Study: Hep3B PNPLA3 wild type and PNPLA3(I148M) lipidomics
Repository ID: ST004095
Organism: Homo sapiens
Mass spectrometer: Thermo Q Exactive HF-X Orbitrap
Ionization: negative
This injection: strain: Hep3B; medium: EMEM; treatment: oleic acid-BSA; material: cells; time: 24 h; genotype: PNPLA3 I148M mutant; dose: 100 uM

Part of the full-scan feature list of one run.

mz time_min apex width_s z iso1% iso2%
862.5973 11.91 1.1e5 27 - - -
852.6252 11.91 7.8e4 13 - - -
851.6279 11.91 7.4e4 9 - - -
1486.0842 11.93 8.0e4 7 - - -
831.6476 11.93 6.5e4 14 - - -
744.5361 11.93 5.0e4 7 - - -
850.5580 11.94 3.4e5 17 - - -
922.5796 11.94 2.3e5 16 - - -
794.5712 11.94 1.4e5 20 - - -
843.5364 11.94 8.5e4 9 - - -
1601.1493 11.94 7.5e4 10 - - -
812.5799 11.94 7.0e4 18 - - -
313.2385 11.94 6.6e4 12 - - -
849.5493 11.96 3.5e5 7 - - -
875.5665 11.96 2.6e5 8 1 62 27
869.5531 11.96 1.1e5 7 - - -
787.5977 11.96 9.0e4 10 - - -
863.6003 11.96 7.2e4 16 - - -
819.5869 11.97 2.4e5 18 - - -
900.4983 11.97 1.3e5 10 1 53 -
799.5597 11.97 1.0e5 10 - - -
1517.1283 11.97 1.0e5 8 1 104 -
1487.0873 11.97 7.2e4 10 - - -
838.5902 11.97 6.4e4 8 - - -
1556.0667 11.97 5.5e4 10 - - -
946.5342 11.97 4.9e4 6 - - -
810.5669 11.99 3.0e5 16 1 54 -
894.4824 11.99 1.8e5 7 1 33 -
1530.0511 11.99 1.2e5 5 1 78 -
1510.0845 11.99 9.6e4 9 1 122 -
1506.0544 11.99 8.8e4 7 1 78 -
241.9960 11.99 8.1e4 15 - - -
764.9216 11.99 7.0e4 8 - - -
1576.1320 11.99 6.5e4 12 - - -
242.1760 11.99 4.6e4 5 - - -
1550.1126 12.00 1.0e5 15 1 52 -
1537.1104 12.00 9.5e4 17 - - -
757.5584 12.00 8.5e4 12 - - -
1023.5405 12.00 8.1e4 8 - - -
1017.5253 12.00 6.5e4 5 - - -
727.6004 12.00 6.1e4 12 - - -
962.4675 12.00 5.9e4 4 - - -
762.6003 12.02 1.9e5 28 - - -
672.4979 12.02 1.2e5 18 - - -
1654.0975 12.02 1.1e5 4 1 93 -
795.5769 12.02 8.7e4 11 - - -
770.7219 12.02 7.6e4 4 - - -
868.5978 12.02 7.3e4 8 - - -
511.4731 12.02 6.9e4 7 - - -
702.5859 12.02 6.7e4 27 - - -
527.4666 12.02 6.6e4 33 - - -
468.4499 12.02 5.7e4 16 - - -
1512.0955 12.03 1.0e5 11 - - -
798.5241 12.03 8.0e4 9 - - -
770.4956 12.03 7.6e4 12 - - -
820.5876 12.03 5.8e4 6 - - -
283.1914 12.03 4.9e4 4 - - -
312.1718 12.03 4.5e4 7 - - -
711.6542 12.03 4.2e4 11 - - -
760.5504 12.04 2.3e5 26 1 36 -
481.3322 12.04 1.9e5 28 1 41 -
837.5859 12.04 1.6e5 18 - - -
1534.0806 12.04 1.2e5 7 1 76 -
798.5363 12.04 7.8e4 9 - - -
280.9829 12.04 7.1e4 41 - - -
440.4190 12.04 6.3e4 40 - - -
859.5912 12.04 5.3e4 5 - - -
1496.0656 12.04 5.3e4 3 - - -
212.9788 12.06 2.9e5 60 - - -
896.4966 12.06 1.5e5 10 1 52 -
719.5866 12.06 8.1e4 14 - - -
1519.1407 12.06 7.8e4 10 - - -
220.8771 12.06 5.3e4 8 - - -
850.5015 12.06 5.1e4 3 - - -
884.5646 12.07 3.3e5 17 1 54 -
736.5504 12.07 1.9e5 10 - - -
473.2824 12.07 1.5e5 38 - - -
1538.1114 12.07 9.6e4 10 1 116 -
760.3925 12.07 8.6e4 5 - - -
772.7601 12.07 8.0e4 5 - - -
952.5498 12.07 7.2e4 20 - - -
688.4929 12.07 5.7e4 4 - - -
482.4660 12.07 5.4e4 14 - - -
271.2279 12.07 5.3e4 27 - - -
796.5121 12.09 3.1e5 9 1 58 -
836.5827 12.09 3.0e5 16 - - -
756.5555 12.09 1.5e5 19 - - -
864.4989 12.09 8.8e4 13 - - -
858.4832 12.09 8.5e4 6 - - -
742.6322 12.09 8.1e4 17 - - -
903.5171 12.09 7.8e4 5 - - -
766.9301 12.09 7.3e4 7 - - -
454.4347 12.09 5.4e4 22 - - -
1498.0794 12.09 5.1e4 6 - - -
848.5440 12.10 1.2e5 15 - - -
757.6465 12.12 3.4e5 10 1 56 -
781.5488 12.12 8.5e4 10 - - -
1304.0481 12.12 7.8e4 7 1 115 -
302.8282 12.12 6.8e4 28 - - -
584.5447 12.12 5.5e4 6 - - -
527.3382 12.12 4.9e4 12 - - -
846.5279 12.13 1.0e5 10 - - -
536.5288 12.13 7.5e4 7 - - -
786.5669 12.13 6.9e4 19 - - -
650.1881 12.13 6.8e4 5 - - -
626.5367 12.13 6.6e4 8 - - -
737.5513 12.13 6.4e4 16 - - -
772.5281 12.13 6.3e4 7 - - -
566.5154 12.13 4.7e4 3 - - -
861.5502 12.15 2.9e5 8 - - -
888.4984 12.15 1.0e5 8 - - -
621.5213 12.15 7.7e4 8 - - -
668.5476 12.16 3.9e5 10 1 53 -
696.4879 12.16 3.1e5 7 1 48 -
582.7616 12.16 1.7e5 5 1 40 -
1120.0233 12.16 1.3e5 5 1 84 -
882.4825 12.16 1.1e5 5 - - -
578.4358 12.16 1.1e5 6 - - -
586.6279 12.16 1.1e5 8 - - -
608.5065 12.16 8.9e4 8 - - -
650.7982 12.16 6.8e4 5 - - -
233.9302 12.16 5.6e4 16 - - -
655.3618 12.16 5.5e4 3 - - -
862.5578 12.17 3.1e5 10 1 40 -
934.6473 12.17 2.5e5 8 1 60 -
425.4002 12.17 1.4e5 59 - - -
582.2430 12.17 1.3e5 7 - - -
509.4936 12.17 7.4e4 24 - - -
1275.7927 12.17 6.7e4 7 - - -
499.4354 12.17 6.4e4 24 - - -
236.9298 12.17 6.0e4 15 - - -
511.4731 12.17 4.0e4 17 - - -
735.5195 12.19 2.7e5 6 1 42 -
1122.7157 12.19 2.3e5 9 1 53 23
816.5091 12.19 9.0e4 3 - - -
297.1621 12.19 6.6e4 26 - - -
871.5518 12.19 5.6e4 9 - - -
211.0971 12.19 5.2e4 4 - - -
467.4466 12.20 1.4e5 40 - - -
737.6780 12.20 8.9e4 10 - - -
495.4785 12.20 8.1e4 52 - - -
719.5861 12.20 7.8e4 14 - - -
727.6011 12.20 5.9e4 9 - - -
248.9527 12.20 4.9e4 16 - - -
409.3108 12.20 4.4e4 6 - - -
570.5104 12.22 1.6e5 8 1 49 -
241.9960 12.22 9.7e4 18 - - -
805.6655 12.22 9.4e4 7 1 55 -
930.6231 12.22 5.3e4 5 - - -
739.5115 12.22 4.6e4 15 - - -
880.5322 12.23 1.5e5 10 1 49 -
638.4975 12.23 9.8e4 6 1 40 -
715.6124 12.23 9.5e4 22 - - -
967.5531 12.23 7.9e4 5 - - -
310.9309 12.23 6.9e4 20 - - -
523.5095 12.23 4.0e4 11 - - -
214.1346 12.25 1.4e5 53 - - -
859.5887 12.25 1.0e5 10 - - -
742.6320 12.25 6.7e4 11 - - -
232.9311 12.25 5.6e4 12 - - -
850.4985 12.25 4.9e4 7 - - -
965.4903 12.25 4.7e4 10 - - -
725.5147 12.25 4.3e4 6 - - -
215.0921 12.25 4.1e4 14 - - -
763.6022 12.26 1.5e5 16 1 42 -
207.0882 12.26 5.5e4 13 - - -
877.6438 12.26 5.0e4 11 - - -
825.6338 12.28 2.7e5 11 1 49 12
902.5150 12.28 1.9e5 11 1 49 -
875.5666 12.28 1.4e5 7 - - -
299.9189 12.28 1.3e5 15 - - -
970.5009 12.28 8.2e4 13 - - -
897.5027 12.28 6.3e4 11 - - -
795.5872 12.28 6.0e4 11 - - -
684.5572 12.28 5.8e4 7 1 63 -
769.5735 12.29 1.2e5 13 1 65 -
226.9655 12.29 7.2e4 18 - - -
407.1686 12.29 5.7e4 14 - - -
827.5797 12.31 2.6e5 11 - - -
902.6053 12.31 1.2e5 9 1 74 -
244.9852 12.31 1.2e5 58 - - -
329.0326 12.31 1.0e5 13 - - -
1410.8462 12.31 4.4e4 4 1 91 -
1038.4876 12.31 4.2e4 7 - - -
230.9859 12.31 4.1e4 8 - - -
300.0965 12.32 7.4e4 30 - - -
228.9054 12.32 4.8e4 9 - - -
384.9351 12.32 4.6e4 11 - - -
1233.7845 12.32 4.4e4 5 - - -
226.9781 12.34 2.2e5 12 - - -
271.0159 12.34 9.4e4 11 - - -
485.0000 12.34 7.8e4 45 - - -
264.9343 12.34 5.5e4 11 - - -
688.5004 12.35 2.5e5 12 - - -
799.5499 12.37 3.9e5 7 1 69 -
698.5133 12.37 1.1e5 11 1 39 -
690.5082 12.38 8.2e4 7 1 42 -
860.5914 12.38 8.0e4 14 - - -
864.5742 12.38 7.0e4 4 - - -
203.0597 12.38 5.9e4 16 - - -
